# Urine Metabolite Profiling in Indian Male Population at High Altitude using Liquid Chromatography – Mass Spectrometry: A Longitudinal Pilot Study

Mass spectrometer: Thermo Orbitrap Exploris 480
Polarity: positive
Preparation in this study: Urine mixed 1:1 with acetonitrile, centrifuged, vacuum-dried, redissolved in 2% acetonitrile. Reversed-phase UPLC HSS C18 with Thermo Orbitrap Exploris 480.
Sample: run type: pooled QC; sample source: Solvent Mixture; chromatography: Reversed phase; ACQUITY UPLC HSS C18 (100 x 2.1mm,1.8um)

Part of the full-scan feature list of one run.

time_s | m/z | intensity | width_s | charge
82 | 198.0740 | 2.4e6 | 6 | -
82 | 270.0411 | 2.1e6 | 4 | -
82 | 183.0766 | 2.1e6 | 15 | -
82 | 230.1026 | 2.0e6 | 6 | -
83 | 503.1510 | 9.7e6 | 5 | 1
83 | 229.1186 | 7.6e6 | 10 | 1
83 | 542.1876 | 6.5e6 | 5 | 1
83 | 512.1553 | 5.8e6 | 6 | 1
83 | 176.0919 | 5.7e6 | 10 | -
83 | 370.1726 | 3.8e6 | 5 | -
83 | 429.1334 | 3.7e6 | 4 | -
83 | 797.1778 | 2.5e6 | 5 | -
83 | 142.1228 | 2.3e6 | 4 | -
83 | 613.1373 | 2.2e6 | 4 | -
83 | 389.1382 | 2.1e6 | 5 | -
84 | 144.1021 | 1.1e7 | 5 | 1
84 | 245.1611 | 7.2e6 | 6 | -
84 | 470.1301 | 5.2e6 | 6 | 1
84 | 136.0619 | 5.1e6 | 5 | -
84 | 515.2104 | 4.0e6 | 3 | -
84 | 271.0929 | 3.8e6 | 5 | -
84 | 371.1680 | 3.2e6 | 5 | -
84 | 486.1727 | 2.7e6 | 5 | -
84 | 443.0974 | 2.5e6 | 7 | -
84 | 189.1236 | 2.2e6 | 10 | -
84 | 229.0323 | 2.0e6 | 8 | -
84 | 208.0578 | 2.0e6 | 6 | -
85 | 121.0649 | 1.6e7 | 3 | 1
85 | 147.0443 | 1.4e7 | 6 | 1
85 | 123.0442 | 1.1e7 | 6 | -
85 | 119.0493 | 8.3e6 | 6 | 1
85 | 502.1564 | 8.2e6 | 8 | 1
85 | 171.0898 | 7.9e6 | 5 | -
85 | 427.1943 | 6.7e6 | 4 | -
85 | 142.0977 | 5.7e6 | 5 | -
85 | 187.1443 | 4.8e6 | 5 | -
85 | 771.1954 | 3.8e6 | 5 | -
85 | 261.1449 | 3.1e6 | 13 | -
85 | 745.2127 | 3.0e6 | 4 | -
85 | 178.0899 | 2.4e6 | 5 | -
85 | 564.1389 | 2.3e6 | 5 | -
85 | 269.1500 | 2.3e6 | 5 | -
85 | 166.0501 | 2.2e6 | 5 | -
85 | 286.0925 | 2.2e6 | 6 | -
86 | 316.0966 | 6.2e6 | 5 | -
86 | 283.1517 | 5.8e6 | 5 | -
86 | 171.1130 | 4.7e6 | 5 | -
86 | 339.1780 | 4.1e6 | 4 | -
86 | 301.0856 | 3.7e6 | 8 | -
86 | 319.0665 | 2.8e6 | 6 | -
86 | 440.1671 | 2.4e6 | 7 | -
86 | 152.0820 | 2.2e6 | 7 | -
86 | 462.1615 | 2.1e6 | 6 | -
87 | 138.0915 | 1.0e7 | 5 | -
87 | 185.0923 | 8.8e6 | 4 | 1
87 | 172.1083 | 6.5e6 | 6 | -
87 | 362.1023 | 4.0e6 | 6 | 1
87 | 206.1026 | 4.0e6 | 7 | -
87 | 601.1996 | 3.8e6 | 6 | 1
87 | 361.2088 | 2.3e6 | 8 | -
87 | 170.0963 | 2.2e6 | 8 | -
87 | 226.3727 | 2.1e6 | 11 | -
88 | 156.0657 | 6.7e6 | 4 | -
88 | 180.0883 | 5.9e6 | 5 | -
88 | 169.0354 | 4.8e6 | 6 | -
88 | 215.1029 | 4.6e6 | 6 | -
88 | 285.1019 | 3.4e6 | 6 | -
88 | 158.0926 | 3.3e6 | 5 | -
88 | 220.0819 | 2.4e6 | 10 | -
88 | 105.0370 | 2.3e6 | 6 | -
89 | 277.0857 | 1.2e7 | 7 | 1
89 | 420.1257 | 6.3e6 | 7 | 1
89 | 171.0877 | 5.2e6 | 3 | 1
89 | 283.1405 | 4.5e6 | 6 | -
89 | 192.0692 | 2.8e6 | 9 | -
89 | 272.1132 | 2.6e6 | 6 | -
90 | 112.0871 | 1.2e7 | 4 | -
90 | 252.0904 | 4.9e6 | 7 | -
90 | 175.1210 | 3.2e6 | 6 | -
90 | 154.0865 | 3.1e6 | 5 | -
90 | 152.0569 | 2.9e6 | 5 | -
90 | 190.0171 | 2.5e6 | 5 | -
90 | 190.1077 | 2.3e6 | 10 | -
90 | 358.1615 | 2.1e6 | 6 | -
91 | 238.1554 | 1.6e7 | 6 | 1
91 | 199.0829 | 1.3e7 | 5 | -
91 | 171.0879 | 1.1e7 | 4 | 1
91 | 263.1143 | 4.8e6 | 5 | -
91 | 341.0841 | 3.6e6 | 8 | -
91 | 300.0575 | 2.0e6 | 6 | -
92 | 169.1338 | 1.3e7 | 7 | 1
92 | 347.1931 | 3.5e6 | 5 | -
92 | 146.0603 | 2.2e6 | 7 | -
92 | 225.0875 | 2.2e6 | 5 | -
93 | 237.0874 | 1.6e7 | 6 | 1
93 | 191.1029 | 3.3e6 | 8 | -
93 | 259.0751 | 2.4e6 | 8 | -
93 | 375.2246 | 2.3e6 | 6 | -
93 | 115.0391 | 2.2e6 | 5 | -
93 | 114.0688 | 2.1e6 | 17 | -
